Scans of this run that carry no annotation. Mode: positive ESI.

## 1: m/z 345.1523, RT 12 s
345.1511	100
155.0721	31
173.0825	17
113.0621	5
217.1101	5
137.9604	5
155.0598	4
80.9200	4
91.0419	4

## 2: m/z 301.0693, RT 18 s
185.1283	100
112.8960	20
157.0993	13
102.0917	13
202.1072	11
118.0879	7
114.8948	7
254.9510	6
184.0587	5
256.9049	5
183.0618	4
183.1157	4
123.1171	4
236.9447	4
114.0928	3
156.0440	3
274.9198	3
180.9062	3
185.1050	3
140.0721	3
145.0510	3
158.0426	3
292.9018	3
199.9927	3
182.0604	3
162.0783	2
186.1346	2
204.0201	2

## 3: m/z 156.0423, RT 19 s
156.0419	100
130.0629	12
110.0715	9
100.0760	4
115.0993	2
112.0525	1
96.9689	1
84.9601	1
111.0747	1
95.0607	1
75.1003	1
131.0666	1
113.0711	1

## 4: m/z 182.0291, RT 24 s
159.0130	100
136.0757	71
113.9639	49
165.0658	37
122.0602	30
123.0442	27
165.0540	25
131.9742	22
130.9819	18
119.0493	16
116.9663	16
144.9974	15
147.0441	14
160.0134	11
159.9691	11
137.0706	9
141.9585	8
172.9521	8
156.9973	8
139.0866	8
91.0547	7
137.0793	6
161.0092	5
138.0792	4
176.9449	4
95.0497	4
166.0575	4
158.0169	4

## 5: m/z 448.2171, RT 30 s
155.0702	100
433.2070	81
434.2101	29
173.0832	21
156.0736	15
217.1068	15
389.1879	14
111.0456	14
127.0768	3
83.0502	3
435.2234	3
89.0608	2
129.0555	2
133.9343	2
128.1098	2
78.0731	1

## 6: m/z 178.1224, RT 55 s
178.1255	100
172.9550	71
119.0509	49
154.9440	17
91.0558	15
123.0936	13
174.9879	9
149.0732	7
161.0735	5
136.9330	5
120.0545	5
155.9770	4
124.0773	4
163.0506	4
165.0383	4
135.0934	3
88.0229	3
135.0572	2
132.1038	2
106.0666	2
149.1089	1
137.0726	1
160.0975	1
121.0662	1
147.0810	1
161.1097	1
108.0693	1
132.9606	1

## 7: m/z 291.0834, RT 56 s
291.0832	100
268.8947	31
87.0451	12
274.0892	10
276.0329	8
221.0704	8
267.8859	8
111.0446	8
149.0724	7
88.0014	7
172.0337	7

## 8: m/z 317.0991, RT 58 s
123.0922	100
124.0962	47
267.8865	40
118.0878	39
168.1237	38
84.9609	34
136.8952	34
185.8027	33
169.1860	31
161.8505	30

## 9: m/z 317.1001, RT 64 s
216.1230	100
159.0665	29
123.0927	18
217.1287	11
124.0964	10
167.1198	10
118.0879	10
172.9560	9
217.1067	9
216.7486	9
127.0424	9
163.0287	8
89.0467	7
76.9296	7

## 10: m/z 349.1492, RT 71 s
349.1480	100
140.0700	11
239.0907	2
155.0714	2
257.7387	2
116.0086	2

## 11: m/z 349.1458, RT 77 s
349.1478	100
130.1606	10
140.0698	9
217.1085	3
155.0721	2
259.1208	2
314.9440	2
88.9622	2

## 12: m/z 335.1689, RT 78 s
335.1681	100
214.0614	2
237.9877	1

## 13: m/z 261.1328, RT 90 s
155.0701	100
261.1311	62
173.0811	49
244.0711	49
111.0443	29
83.0497	18
245.1059	12
129.0567	12
156.0756	8
84.9607	7
101.0606	6
245.0794	6
86.0974	5
237.9106	5
127.0763	5
114.0928	4
89.0609	4
99.0454	4
132.1031	3
143.0712	3
137.0610	3
217.1108	3
113.0606	3
216.0789	3
174.0858	2
116.0544	2

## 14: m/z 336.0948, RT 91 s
130.1601	100
296.9773	49
236.7701	47
147.0698	46
105.1077	38

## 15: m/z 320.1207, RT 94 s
232.0729	100
214.0586	87
261.1312	68
303.0999	62
129.0539	43
277.0995	41
233.0732	37
87.0452	18
188.0807	18
303.1444	15

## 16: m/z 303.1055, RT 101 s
303.1100	100
155.0717	4
123.0934	2
214.0613	2
102.0926	2
259.0833	2
208.8841	2
253.8837	1
201.0756	1
190.0413	1
120.8988	1

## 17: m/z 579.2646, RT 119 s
301.1266	100
214.0584	25
302.1294	18
215.0646	2

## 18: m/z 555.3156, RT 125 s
289.1519	100
290.1552	18
145.0754	16
189.0632	6
289.1217	5
289.1074	3
146.0785	1

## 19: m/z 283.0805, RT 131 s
283.0845	100
149.0709	59
207.1126	46
208.1159	8
121.0763	8
167.0815	7
117.0911	7
89.0602	7
150.0747	7
163.1227	5
166.0733	5
124.0759	4
133.0859	3
135.1033	3
122.0616	2
211.0889	2
175.0886	2
106.0666	2
123.0933	2
191.0842	2
135.0930	2
156.1392	1
189.1039	1
161.0722	1
193.0988	1
95.0867	1
99.0819	1
117.0196	1

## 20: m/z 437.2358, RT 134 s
437.2353	100
324.1290	1

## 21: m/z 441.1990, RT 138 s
441.2004	100
319.1160	22
293.1423	5
320.1187	4
319.0814	1
294.1431	1
145.0748	1

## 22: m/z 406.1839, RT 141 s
406.1839	100
319.1161	51
251.0797	22
320.1190	14
361.1171	12
273.0689	8
163.0275	7
389.1794	5
284.1050	4
155.0723	4
319.0807	3
317.0956	2
362.1260	2
252.0854	2
181.0395	1
255.0557	1
291.0803	1
173.0821	1
390.1895	1
140.0700	1
89.0609	1
258.1235	1
111.0452	1
145.0194	1
119.0028	1

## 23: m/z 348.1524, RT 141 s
348.1537	100
232.0689	38
88.0763	15
262.1232	8
188.0789	5
233.0756	5
155.0715	2
157.0848	2
214.0605	2
111.0451	1
114.0563	1
189.1006	1
239.0919	1
313.1449	1
89.0608	1
259.0746	1

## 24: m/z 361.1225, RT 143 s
288.0288	100
306.0394	18
301.0591	16
289.0322	12
149.0712	7
163.0300	7
251.0841	7
174.0000	7
123.0935	5
258.0225	5
205.9907	5
359.2123	5
319.0754	4
273.0682	4
254.1425	4
155.0712	3
187.9785	3
290.0478	2
203.0018	2
276.0323	2
169.9683	2
236.0844	2
185.9998	2
188.0147	2
244.0415	2
151.9782	2
111.0455	2
192.0103	2

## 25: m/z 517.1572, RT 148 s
301.0591	100
319.0696	29
302.0623	15
320.0730	5
273.0641	3
229.0381	3
303.0633	2
163.0278	2
203.0232	1
255.0534	1
247.0487	1
185.0119	1
159.0331	1
89.0601	1
84.9597	1

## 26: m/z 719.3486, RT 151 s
371.1687	100
284.1003	23
372.1718	22
371.1240	5
285.1031	3
373.1767	1
284.0717	1

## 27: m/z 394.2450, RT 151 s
88.0773	100
262.1234	46
349.1866	45
350.1898	12
263.1266	9
89.0806	4
262.0802	2
349.1278	2
114.0567	1
351.2006	1

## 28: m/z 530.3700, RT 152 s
182.1903	100
183.1939	14
209.0921	13
148.0413	5
155.0721	2
191.0837	2
100.1133	2
173.0820	2
111.0453	2
217.1109	1
133.0872	1
103.0402	1
378.1840	1

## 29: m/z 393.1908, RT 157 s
393.1909	100
257.1355	10
149.0231	5
150.0268	3
213.1103	3
375.1882	1
258.1431	1
168.0386	1
319.1200	1

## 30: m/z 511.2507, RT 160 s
511.2511	100
511.1796	4
511.1458	3

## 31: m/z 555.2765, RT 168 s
555.2773	100
193.0997	1

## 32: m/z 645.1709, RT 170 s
365.0653	100
191.0226	99
163.0276	63
366.0685	19
383.0757	16
209.0331	15
181.0382	15
145.0171	8
119.0017	7
192.0261	6
384.0789	3
100.9913	3
84.9601	3
137.0121	3
164.0312	3
367.0686	2
599.2954	2

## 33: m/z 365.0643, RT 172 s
191.0225	100
163.0276	97
365.0652	34
181.0382	23
119.0017	16
209.0330	16
145.0169	9
84.9602	8
100.9913	8
192.0260	7
137.0119	6
164.0311	5
89.0601	4
87.0445	3
155.0701	3
188.0795	3
193.0974	2
133.0857	2
232.0714	2
182.0415	1
210.0375	1
161.0118	1

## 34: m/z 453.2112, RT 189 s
453.2104	100
337.1266	27
293.1368	19
331.1260	11
338.1296	6
319.1164	4
294.1401	4
145.0736	3
217.1073	3
155.0723	2
332.1290	2
305.1469	2
173.0814	1
89.0604	1
157.0856	1
239.0886	1
159.0673	1
419.1996	1
337.0699	1
203.0943	1
320.1255	1
103.0769	1
215.0457	1
123.0931	1
111.0452	1

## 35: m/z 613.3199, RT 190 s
613.3204	100
612.3275	24

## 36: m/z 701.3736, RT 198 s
701.3718	100
700.3823	8

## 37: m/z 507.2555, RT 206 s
507.2566	100
123.0921	1

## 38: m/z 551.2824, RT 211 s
551.2829	100
550.2819	2

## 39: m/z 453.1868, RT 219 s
219.0762	100
155.0701	78
173.0808	42
217.1069	31
261.1329	24
111.0443	18
237.0866	14
220.0794	13
175.0501	10
156.0734	8
453.1868	7
281.1129	7
83.0497	7
89.0601	6
127.0754	4
263.1025	4
193.0969	4
218.1103	4
174.0841	4
129.0547	4
435.1757	4
262.1364	4
325.1388	3
199.0961	3
175.0860	3
201.0656	3
437.2375	3
101.0600	3

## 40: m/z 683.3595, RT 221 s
683.3610	100
103.0770	1

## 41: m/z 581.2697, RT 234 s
155.0701	100
259.1074	77
111.0442	23
193.0970	22
173.0807	22
231.1124	21
581.2663	20
303.1334	17
217.1069	16
260.1108	14
213.1016	14
149.0709	12
175.0502	10
241.0967	10
365.1701	9
156.0735	9
475.2058	9
83.0496	9
433.2065	8
495.2769	8
285.1232	7
175.0864	6
563.2585	6
215.1180	5
127.0755	5
129.0546	5
519.2310	5
261.1333	5

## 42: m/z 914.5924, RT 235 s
103.0757	100
147.1015	41
89.0602	11
117.0912	7
133.0859	7
104.0790	5
87.0445	5
148.1068	2
177.1144	2
131.1081	2
191.1305	1
113.0612	1
161.1194	1
131.0718	1
219.0791	1
129.0928	1
175.1359	1

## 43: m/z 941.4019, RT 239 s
123.0918	100
445.1978	40
149.0709	28
297.1342	14
271.1550	12
446.2009	12
124.0954	7
323.1133	6
108.0685	6
106.0654	4
219.0765	3
217.1068	2
150.0744	2
298.1368	2
272.1586	2
155.0703	1
324.1159	1
281.1129	1
497.2120	1

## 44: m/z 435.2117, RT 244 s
155.0701	100
156.0735	62
173.0807	21
111.0443	20
435.2118	18
217.1068	13
174.0840	13
157.0750	13
218.1101	12
390.1834	10
83.0496	8
112.0475	8
127.0753	5
391.1853	4
219.1121	3
175.0860	3
200.2369	3
84.0529	3
129.0546	3
101.0600	3
113.0599	2
128.0787	2
346.1574	2
262.1363	2
83.0860	2
199.0963	2
200.0998	2
389.1797	1

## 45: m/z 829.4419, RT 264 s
155.0701	100
173.0807	36
89.0602	30
217.1068	24
111.0443	18
133.0859	15
261.1328	14
137.0596	9
389.1801	9
156.0734	8
83.0496	7
199.0962	6
433.2065	6
477.2324	5
87.0445	5
181.0856	5
109.0650	4
127.0754	4
129.0546	4
305.1589	3
174.0841	3
218.1101	3
113.0598	3
101.0601	3
177.1120	2
81.0704	2
345.1538	2
521.2581	2

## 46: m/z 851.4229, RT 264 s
851.4232	100
155.0700	3
173.0811	1
111.0441	1
89.0602	1
217.1102	1
156.0754	1
849.4253	1

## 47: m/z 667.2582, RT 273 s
667.2579	100
155.0701	38
219.0761	23
173.0807	17
217.1068	16
111.0442	8
389.1799	7
261.1332	6
103.0757	4
433.2061	4
281.1128	3
89.0601	3
435.1765	3
237.0866	3
263.1023	2
129.0547	2
325.1390	2
493.2137	2
200.2400	2
83.0496	2
345.1533	2
127.0754	2
519.2057	1
477.2348	1
147.1035	1
107.0717	1
101.0612	1
175.0526	1

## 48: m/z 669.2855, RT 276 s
155.0701	100
219.0762	55
173.0808	39
217.1068	38
111.0443	19
389.1801	17
261.1329	13
433.2065	10
156.0735	8
281.1128	7
220.0795	7
237.0866	7
89.0602	6
83.0496	6
669.2823	6
263.1024	5
477.2325	5
325.1390	5
218.1101	5
435.1741	4
127.0753	4
129.0547	4
199.0964	4
103.0757	4
174.0841	3
101.0600	3
107.0705	3
175.0501	3

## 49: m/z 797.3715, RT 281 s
155.0701	100
259.1074	40
173.0807	28
217.1069	22
111.0443	21
193.0971	16
156.0735	13
231.1125	12
797.3684	11
303.1335	9
213.1019	8
149.0709	8
83.0496	7
260.1106	7
241.0966	7
175.0503	7
433.2058	6
475.2061	6
365.1698	6
129.0547	5
174.0838	5
389.1802	5
285.1231	5
175.0870	5
218.1102	4
261.1337	4
127.0753	4
519.2342	4

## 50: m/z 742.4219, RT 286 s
155.0701	100
173.0807	79
217.1068	36
111.0443	30
89.0602	30
261.1329	20
129.0547	16
133.0859	16
187.0964	12
227.1274	11
156.0735	10
101.0600	9
461.2375	9
373.1855	9
417.2113	8
174.0839	8
137.0597	7
433.2065	7
83.0497	6
201.1122	6
389.1804	6
199.0964	5
477.2324	5
505.2639	5
345.1539	5
725.3950	4
147.0653	4
245.1378	4

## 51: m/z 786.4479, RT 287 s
155.0701	100
173.0807	79
89.0602	36
111.0443	30
217.1070	27
133.0859	19
129.0546	16
251.0799	16
261.1330	15
100.0761	13
227.1276	13
361.1160	10
137.0596	10
101.0601	10
461.2364	9
156.0735	9
417.2119	9
144.1017	9
373.1859	8
174.0839	7
83.0496	7
305.1591	6
505.2656	6
199.0961	5
273.0640	5
147.0652	5
345.1552	5
786.4478	5

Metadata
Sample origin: Homo sapiens
MS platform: Q Exactive
Study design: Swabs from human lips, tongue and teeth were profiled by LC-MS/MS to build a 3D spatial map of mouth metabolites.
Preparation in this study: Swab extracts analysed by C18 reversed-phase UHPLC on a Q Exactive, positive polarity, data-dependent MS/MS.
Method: C18 RP-UHPLC, Q Exactive, positive mode
Material: mouth swab
Dataset: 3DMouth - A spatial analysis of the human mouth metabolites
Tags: Human, Swab, Mouth, Teeth
